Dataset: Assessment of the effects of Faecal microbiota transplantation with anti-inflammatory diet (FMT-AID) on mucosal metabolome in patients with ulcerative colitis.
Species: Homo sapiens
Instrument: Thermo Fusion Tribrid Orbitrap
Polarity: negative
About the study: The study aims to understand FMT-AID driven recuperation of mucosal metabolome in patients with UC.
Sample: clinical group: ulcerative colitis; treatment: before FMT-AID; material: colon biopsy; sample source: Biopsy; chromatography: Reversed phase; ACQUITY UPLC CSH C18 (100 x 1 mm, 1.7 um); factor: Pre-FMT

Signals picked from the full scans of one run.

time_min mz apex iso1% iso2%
5.20 421.884 7.2e3 - -
5.23 628.070 9.3e4 - -
5.23 482.216 5.5e4 45 -
5.23 296.125 2.9e4 - -
5.23 373.173 2.8e4 - -
5.23 565.048 2.7e4 - -
5.23 358.162 1.6e4 - -
5.23 342.167 1.1e4 - -
5.23 162.934 1.1e4 - -
5.23 243.947 1.0e4 - -
5.23 298.177 1.0e4 - -
5.23 372.189 9.5e3 - -
5.23 190.888 8.5e3 - -
5.25 364.153 5.5e4 - -
5.25 315.168 1.8e4 - -
5.25 325.862 1.5e4 - -
5.25 440.889 1.5e4 - -
5.25 233.947 1.1e4 - -
5.28 382.101 7.9e4 14 -
5.28 185.043 6.3e4 - -
5.28 458.226 2.0e4 - -
5.28 403.184 2.0e4 - -
5.28 284.991 2.0e4 - -
5.28 365.147 1.5e4 - -
5.28 308.125 1.2e4 - -
5.28 237.908 8.1e3 - -
5.31 221.093 6.0e4 - -
5.31 588.110 3.9e4 20 -
5.31 316.152 3.6e4 - -
5.31 324.193 2.8e4 - -
5.31 328.152 2.4e4 - -
5.31 222.985 2.0e4 - -
5.31 356.146 1.9e4 - -
5.31 245.114 1.8e4 - -
5.31 395.157 1.7e4 - -
5.31 422.168 1.6e4 - -
5.31 650.053 1.3e4 - -
5.31 374.172 9.4e3 - -
5.31 360.142 9.0e3 - -
5.31 95.025 8.8e3 - -
5.31 168.030 7.9e3 - -
5.31 560.269 6.6e3 - -
5.34 346.162 9.1e4 16 -
5.34 495.258 5.0e4 27 -
5.34 118.927 3.7e4 - -
5.34 612.348 3.4e4 27 -
5.34 124.040 2.4e4 - -
5.34 229.156 1.5e4 - -
5.34 330.204 1.1e4 - -
5.34 355.199 1.1e4 - -
5.34 221.082 8.2e3 - -
5.34 237.062 7.0e3 - -
5.37 298.141 9.8e4 - -
5.37 394.011 9.8e4 15 -
5.37 348.005 8.4e4 - -
5.37 491.125 7.1e4 - -
5.37 497.142 6.7e4 - -
5.37 401.028 5.8e4 21 -
5.37 552.095 4.9e4 - -
5.37 351.013 3.8e4 - -
5.37 303.008 3.8e4 - -
5.37 249.088 3.3e4 - -
5.37 670.306 2.9e4 - -
5.37 338.136 2.4e4 - -
5.37 615.264 2.4e4 - -
5.37 390.171 2.1e4 - -
5.37 329.183 1.9e4 - -
5.37 126.031 1.8e4 - -
5.37 323.042 1.8e4 - -
5.37 287.044 1.7e4 - -
5.37 293.052 1.7e4 - -
5.37 324.037 1.7e4 - -
5.37 329.029 1.5e4 - -
5.37 263.038 1.4e4 - -
5.37 353.009 1.3e4 - -
5.37 317.063 1.1e4 - -
5.37 511.980 1.1e4 - -
5.37 323.012 1.1e4 - -
5.37 314.172 1.0e4 - -
5.37 237.917 9.8e3 - -
5.37 333.544 9.5e3 - -
5.37 379.050 9.1e3 - -
5.37 428.215 9.0e3 - -
5.37 103.003 8.1e3 - -
5.40 261.041 5.2e4 - -
5.40 393.178 3.9e4 - -
5.40 387.189 3.2e4 - -
5.40 443.993 3.0e4 - -
5.40 407.045 2.9e4 - -
5.40 235.109 2.9e4 - -
5.40 461.998 2.4e4 - -
5.40 469.015 2.1e4 - -
5.40 435.088 1.7e4 - -
5.40 284.162 1.6e4 - -
5.40 286.177 1.2e4 - -
5.43 335.136 2.6e4 - -
5.43 456.210 2.2e4 - -
5.43 278.115 2.1e4 - -
5.43 392.158 1.7e4 - -
5.43 466.194 1.4e4 - -
5.43 184.993 8.5e3 - -
5.46 497.189 9.7e4 - -
5.46 272.162 4.3e4 - -
5.46 583.360 3.5e4 - -
5.46 464.215 2.9e4 26 -
5.46 602.280 2.1e4 - -
5.46 277.065 1.3e4 - -
5.46 538.300 1.3e4 - -
5.46 601.357 1.3e4 - -
5.46 559.274 1.1e4 - -
5.49 513.341 3.7e4 - -
5.49 328.188 2.3e4 - -
5.49 366.131 1.6e4 - -
5.49 318.167 1.1e4 - -
5.49 88.012 9.9e3 - -
5.49 379.162 9.4e3 - -
5.49 357.098 8.7e3 - -
5.49 159.103 8.0e3 - -
5.49 509.598 7.0e3 - -
5.52 667.093 1.2e5 22 -
5.52 240.994 1.1e5 - -
5.52 400.198 1.0e5 21 -
5.52 541.299 9.8e4 25 -
5.52 331.061 6.1e4 - -
5.52 259.076 4.4e4 - -
5.52 295.128 3.3e4 - -
5.52 394.056 3.1e4 - -
5.52 257.984 3.0e4 - -
5.52 393.142 2.6e4 - -
5.52 230.965 2.1e4 - -
5.52 468.319 2.0e4 - -
5.52 367.037 2.0e4 - -
5.52 405.178 1.2e4 - -
5.52 513.268 1.2e4 - -
5.52 162.933 9.6e3 - -
5.55 219.051 5.5e4 - -
5.55 566.208 5.1e4 23 -
5.55 302.136 3.3e4 - -
5.55 293.114 3.1e4 - -
5.55 295.140 3.1e4 - -
5.55 249.038 2.9e4 - -
5.55 127.040 2.0e4 - -
5.55 372.189 1.5e4 - -
5.55 125.024 1.3e4 - -
5.55 150.981 7.3e3 - -
5.55 173.009 7.3e3 - -
5.58 208.062 7.7e4 - -
5.58 806.392 4.7e4 44 -
5.58 279.099 3.8e4 - -
5.58 456.175 2.3e4 - -
5.58 143.035 2.2e4 - -
5.58 371.901 1.9e4 - -
5.58 246.968 1.5e4 - -
5.58 99.045 1.4e4 - -
5.58 442.231 1.1e4 - -
5.58 699.380 1.1e4 - -
5.58 319.097 1.0e4 - -
5.58 159.030 9.1e3 - -
5.58 212.998 7.4e3 - -
5.61 335.891 5.6e4 - -
5.61 330.167 5.1e4 - -
5.61 91.013 4.7e4 - -
5.61 302.172 4.7e4 - -
5.61 932.369 3.7e4 - -
5.61 304.050 2.4e4 - -
5.61 606.075 2.2e4 - -
5.61 374.157 2.1e4 - -
5.61 369.215 2.0e4 - -
5.61 399.189 2.0e4 - -
5.61 184.061 1.7e4 - -
5.61 161.082 1.5e4 - -
5.61 429.211 1.4e4 - -
5.61 286.039 1.2e4 - -
5.61 197.902 1.1e4 - -
5.61 264.013 1.1e4 - -
5.64 523.216 3.0e4 - -
5.64 258.042 2.8e4 - -
5.64 388.173 2.6e4 - -
5.64 460.108 1.3e4 - -
5.64 516.243 9.0e3 - -
5.67 427.220 1.4e4 - -
5.67 430.231 1.3e4 - -
5.67 162.934 9.8e3 - -
5.67 163.941 9.8e3 - -
5.67 104.021 9.1e3 - -
5.67 320.052 8.9e3 - -
5.67 192.030 8.9e3 - -
5.67 237.930 8.3e3 - -
5.67 283.913 6.6e3 - -
5.70 229.156 5.8e4 - -
5.70 490.231 3.9e4 - -
5.70 359.194 2.9e4 - -
5.70 360.178 2.7e4 - -
5.70 428.288 2.4e4 - -
5.70 222.077 1.8e4 - -
5.70 229.874 1.7e4 - -
5.70 689.075 1.6e4 - -
5.70 261.092 1.4e4 - -
5.70 341.183 1.4e4 - -
5.70 261.851 1.3e4 - -
